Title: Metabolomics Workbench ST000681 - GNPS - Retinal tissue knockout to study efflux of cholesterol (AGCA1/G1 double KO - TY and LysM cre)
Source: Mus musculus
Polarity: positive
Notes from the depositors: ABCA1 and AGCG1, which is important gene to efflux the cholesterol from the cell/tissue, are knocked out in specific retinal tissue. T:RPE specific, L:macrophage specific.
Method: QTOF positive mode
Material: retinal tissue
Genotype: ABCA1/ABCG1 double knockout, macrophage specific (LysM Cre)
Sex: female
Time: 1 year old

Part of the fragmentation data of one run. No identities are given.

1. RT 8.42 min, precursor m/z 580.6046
301.1411:100 302.1438:10 562.5964:2 580.6021:8

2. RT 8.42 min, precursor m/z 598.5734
268.3024:4 301.1401:100 302.1443:18 313.2761:7 562.5808:4 563.5403:11 579.2958:9 579.5360:36 579.6894:2 580.2829:2 580.5368:25 580.6014:13 581.5372:3

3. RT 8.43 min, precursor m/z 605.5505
252.2673:9 264.2684:100 265.2719:18 282.2805:16 283.2796:2 292.2988:3 301.1407:14 302.1415:3 313.2734:3 340.3617:4 563.5452:6 579.2938:4 579.5364:11 580.5387:9 580.6067:7 581.5502:4 586.5984:9 587.5998:3

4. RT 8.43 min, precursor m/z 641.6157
264.2673:7 265.2487:2 339.2887:54 340.2924:16 341.3038:56 342.3080:17 586.5846:4 604.5981:47 605.5511:100 606.5518:48 622.6108:9 623.5549:6 624.5573:3

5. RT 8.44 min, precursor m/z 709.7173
88.1132:9 495.2629:7 551.3301:9 579.5297:4 604.6017:6 605.5511:6 606.5510:5 607.3900:10 640.5911:2 641.5897:2 645.5849:100 663.4547:33 677.5486:32 680.4750:2 680.5216:2 680.6624:87 709.7120:24

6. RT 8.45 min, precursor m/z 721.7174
59.0636:8 264.2698:3 439.1956:3 495.2631:11 551.3297:7 579.5325:6 580.5276:3 580.5585:4 586.6066:2 604.5851:3 604.6094:8 605.5430:4 605.5690:2 606.5507:8 607.3881:13 622.6161:4 630.6171:2 640.5854:2 645.5434:59 645.5936:61 663.4493:32 677.5429:28 677.6366:3 680.4810:6 680.6609:100 709.7158:42 721.7180:8

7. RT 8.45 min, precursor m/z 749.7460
102.1289:7 184.0739:3 264.2695:3 385.2690:2 386.2828:2 451.2175:2 495.2709:4 551.3260:8 579.5334:4 580.5471:7 604.6085:8 605.5400:5 606.5400:5 606.5664:5 607.3821:6 607.4081:4 622.6093:5 630.6177:7 641.5953:4 645.5497:41 645.5958:44 663.4528:32 677.5450:34 677.5960:3 680.4766:5 680.5153:2 680.5906:2 680.6655:78 709.7070:37 721.5038:100 721.5820:26 721.6334:4 721.6827:5 721.7164:6 721.7488:3 749.7427:23

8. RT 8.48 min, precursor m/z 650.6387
263.2559:2 264.2669:5 265.2723:3 534.5261:3 630.6193:18 632.6230:21 644.4934:3 644.5975:100 650.6342:7

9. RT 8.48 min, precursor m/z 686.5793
149.0243:12 167.0349:4 205.0862:3 262.2541:3 263.2609:3 264.2669:7 265.2733:5 266.2775:2 279.1605:13 385.3336:4 391.2839:29 534.5268:3 614.6133:5 630.6148:14 632.6275:44 644.5938:100 650.5236:3 650.6370:15 686.5830:39

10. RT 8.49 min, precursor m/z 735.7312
88.1139:21 149.0232:14 167.0347:6 184.0740:50 185.0758:9 205.0870:5 262.2567:2 263.2579:2 264.2629:3 265.2717:2 279.1600:23 341.3026:4 385.3339:7 391.2853:59 534.5226:3 612.6121:2 614.6153:5 630.6161:24 632.6255:43 644.4984:3 644.5965:100 648.6309:3 650.5137:2 650.5788:3 650.6342:15 651.5792:4 669.5941:5 686.4444:19 686.5834:97 717.7031:2 735.7313:77

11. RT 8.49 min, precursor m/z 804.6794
184.0738:28 185.0783:2 391.2847:11 413.2652:16 414.2710:16 630.6091:8 632.6237:12 644.5928:24 650.6371:2 686.4470:5 686.5871:20 735.5704:100 735.7330:36 804.6837:66

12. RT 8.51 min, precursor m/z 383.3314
59.0538:2 121.1003:1 131.0800:2 261.1385:2 279.0911:5 282.1664:2 301.1409:49 321.3333:5 338.1574:2 338.2238:10 338.2416:2 338.3397:6 366.1932:4 366.2637:66 366.3928:2 371.1657:4 371.1985:5 371.2168:3 371.2548:5 371.3220:3 383.3314:100

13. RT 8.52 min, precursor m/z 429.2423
149.0232:14 279.1604:2 301.1424:6 391.2845:11 413.2656:100 429.2415:4

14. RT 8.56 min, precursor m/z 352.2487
57.0328:3 59.0653:5 74.0975:100 86.0995:2 87.0456:10 101.0677:3 115.0745:7 117.0921:2 149.0228:55 175.1396:3 179.1036:7 181.9741:3 204.9981:3 205.0167:9 206.9975:2 209.0807:2 231.1516:2 235.1004:2 235.1700:49 235.2145:2 335.1994:3 335.2920:4

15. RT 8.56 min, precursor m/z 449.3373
59.0630:100 149.0234:7 179.1054:2 235.1716:8 352.2422:2 352.3604:13 449.3386:28

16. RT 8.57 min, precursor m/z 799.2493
59.0628:23 149.0223:9 167.0385:3 235.1640:7 251.0464:2 279.1548:3 307.1029:4 352.2302:11 352.3577:15 363.1736:8 391.2852:8 392.2929:2 415.1021:3 419.2339:8 449.3402:62 449.4016:2 449.4240:2 449.4794:2 475.2937:13 475.3259:3 478.2729:4 478.3908:100 492.1579:3 492.1780:4 492.2604:2 492.3205:8 492.4062:48 492.4679:2 492.5005:4 492.5230:4 756.5076:3 799.2504:71

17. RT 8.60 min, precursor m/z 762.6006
184.0738:14 425.3120:3 442.3389:4 579.5354:100 694.5400:16 694.6842:8 762.6010:49

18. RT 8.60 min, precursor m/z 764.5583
184.0742:23 425.3087:3 579.5330:100 623.5136:4 694.5332:14 694.6799:7 762.5952:76 764.5527:15

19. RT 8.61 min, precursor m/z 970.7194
184.0738:18 579.5381:52 623.5001:5 694.5377:8 694.6754:2 762.6028:47 764.5554:18 764.6116:6 834.5996:100 911.6528:3 970.7209:72

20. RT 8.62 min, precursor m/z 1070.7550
184.0738:1 865.7014:1 887.6893:12 974.7609:8 1011.6819:20 1012.6833:1 1067.3368:2 1070.7544:100

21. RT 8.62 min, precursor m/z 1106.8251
184.0732:4 887.6910:6 1011.6857:8 1048.7726:100 1070.7590:22 1106.8279:34

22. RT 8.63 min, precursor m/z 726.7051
59.0633:83 88.1178:14 147.0762:2 149.0219:22 193.1408:5 241.1219:9 279.1568:12 289.2034:27 307.2086:39 307.2276:10 324.1788:10 324.1952:23 324.2247:10 324.2420:30 324.3326:100 685.4184:5 709.6040:20 726.7029:84

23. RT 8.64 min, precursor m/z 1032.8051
184.0731:3 813.6694:7 846.6920:8 937.6608:11 974.7556:28 996.7402:100 1032.8064:11

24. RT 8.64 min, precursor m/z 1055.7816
184.0737:5 813.6696:7 846.6991:7 937.6528:6 937.6868:4 974.7575:69 996.7435:100 1032.8135:15 1055.7828:27

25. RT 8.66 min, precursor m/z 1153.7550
184.0728:3 1027.6345:2 1027.6675:3 1048.7729:100 1071.7588:13 1074.7861:30 1076.7966:5 1077.7961:45 1086.7250:45 1096.7754:2 1135.7009:5 1135.8562:22 1153.7542:36

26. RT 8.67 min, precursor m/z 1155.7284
761.5450:1 887.6931:1 1011.6778:1 1011.7142:1 1012.6870:2 1027.6567:1 1038.6777:1 1048.7725:33 1070.7476:16 1071.7599:17 1073.7438:1 1074.7932:9 1076.7772:1 1076.8180:1 1077.7992:14 1086.7281:15 1096.7604:1 1097.7729:10 1098.7821:1 1111.7511:2 1135.7015:1 1135.8485:6 1153.7550:31 1153.8850:2 1153.9358:1 1155.7355:100

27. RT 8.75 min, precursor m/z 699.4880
59.0640:1 355.2872:2 369.3048:2 383.3151:11 385.2755:1 386.2759:1 411.3474:3 429.2418:1 439.3812:5 467.4055:1 478.3879:9 495.4536:1 523.4658:1 551.5027:9 579.5347:18 580.5318:1 580.5521:1 582.5408:5 582.5718:1 591.3701:1 599.4890:1 601.5164:23 609.3813:1 648.5936:1 656.3739:1 656.4039:1 656.4674:1 656.5107:1 656.5822:33 697.3984:2 697.4658:2 697.5252:5 697.5565:5 697.6165:23 697.6921:2 699.4905:100

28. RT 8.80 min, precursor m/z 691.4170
301.1412:19 341.3046:13 413.2661:55 495.2695:4 551.3387:3 607.3948:5 607.5665:100 642.6057:7 663.4559:15 680.4781:2 691.4172:18

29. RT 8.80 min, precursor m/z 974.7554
184.0736:11 301.1415:8 341.3058:3 413.2664:54 551.3314:1 607.3856:2 607.5646:39 663.4550:6 680.6118:1 691.4204:9 803.5527:8 803.6417:2 803.6810:1 803.7383:2 974.7578:100

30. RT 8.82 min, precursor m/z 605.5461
59.0650:1 178.0959:1 215.1242:1 215.1477:1 219.0222:1 223.0522:2 238.0658:1 261.1080:2 261.1357:2 261.1694:1 271.2035:1 277.2168:1 279.1146:5 302.1498:1 313.2729:16 335.1771:3 335.1993:1 341.3083:3 349.2447:2 534.5459:1 565.5544:19 566.5438:1 566.5682:3 573.5519:1 583.2926:1 583.3252:1 583.3581:3 583.4359:2 583.4928:1 583.5264:3 583.5635:5 583.5895:3 583.6417:1 587.5610:1 587.5970:2 605.5469:100

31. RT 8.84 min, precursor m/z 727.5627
197.0781:7 264.2690:5 265.2739:6 293.3042:2 313.2703:2 339.2875:5 341.3121:8 367.3222:10 369.3330:8 395.3542:2 449.3539:3 565.5538:2 583.5459:2 585.5540:2 605.3157:6 605.4468:2 605.5469:26 616.6285:3 616.6555:3 633.5840:35 634.6404:62 635.5885:3 650.6337:2 652.4166:2 652.5911:100 652.6711:6 668.5481:25 668.6135:29 668.6467:9 709.5516:2 727.5665:50

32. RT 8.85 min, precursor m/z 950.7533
184.0723:11 301.1407:3 633.5844:3 634.6343:6 651.5333:69 652.5898:8 668.6118:2 668.6404:2 672.6251:58 695.4956:2 727.5607:8 727.6593:3 836.5407:86 836.7567:4 950.7564:100

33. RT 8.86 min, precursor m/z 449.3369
59.0627:100 149.0240:17 150.0254:11 151.0289:13 205.0880:2 207.0905:2 235.1712:4 281.1682:3 313.1403:2 313.1702:2 449.3378:26

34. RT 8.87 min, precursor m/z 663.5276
449.3382:12 495.2635:3 551.3261:4 607.3869:4 612.5974:7 647.4591:16 647.5590:100 647.6307:2 663.5192:4

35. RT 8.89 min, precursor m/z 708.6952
59.0630:11 407.2562:2 579.5342:100 632.6300:2 672.6265:16 683.6188:2 694.5376:17 708.6959:65

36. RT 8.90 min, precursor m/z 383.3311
59.0601:4 81.0696:2 95.0888:2 107.0539:3 135.1139:3 149.0240:8 149.1346:3 157.1052:4 173.0848:3 175.1063:2 251.1293:3 251.1862:4 301.1412:86 317.1152:20 317.1490:3 317.1725:3 317.1902:3 317.2012:2 317.2357:5 383.3316:100

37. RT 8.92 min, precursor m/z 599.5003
301.1424:7 383.3281:4 413.2664:100 507.3281:3 525.3739:3 542.3249:3 542.3904:12 542.5331:2 599.5048:73

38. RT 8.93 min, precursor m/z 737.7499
264.2694:14 282.2765:2 413.2646:6 599.5073:14 614.6245:2 632.6338:44 650.4700:100 650.6479:11

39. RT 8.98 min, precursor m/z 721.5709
59.0634:18 124.9405:2 397.2690:8 397.2862:10 451.2157:3 580.5203:1 580.5518:8 580.5875:1 606.5305:5 617.5240:2 721.5731:100

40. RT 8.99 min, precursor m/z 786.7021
88.1141:5 184.0728:38 721.4907:14 721.5759:18 734.5697:69 762.6018:100 786.7005:25
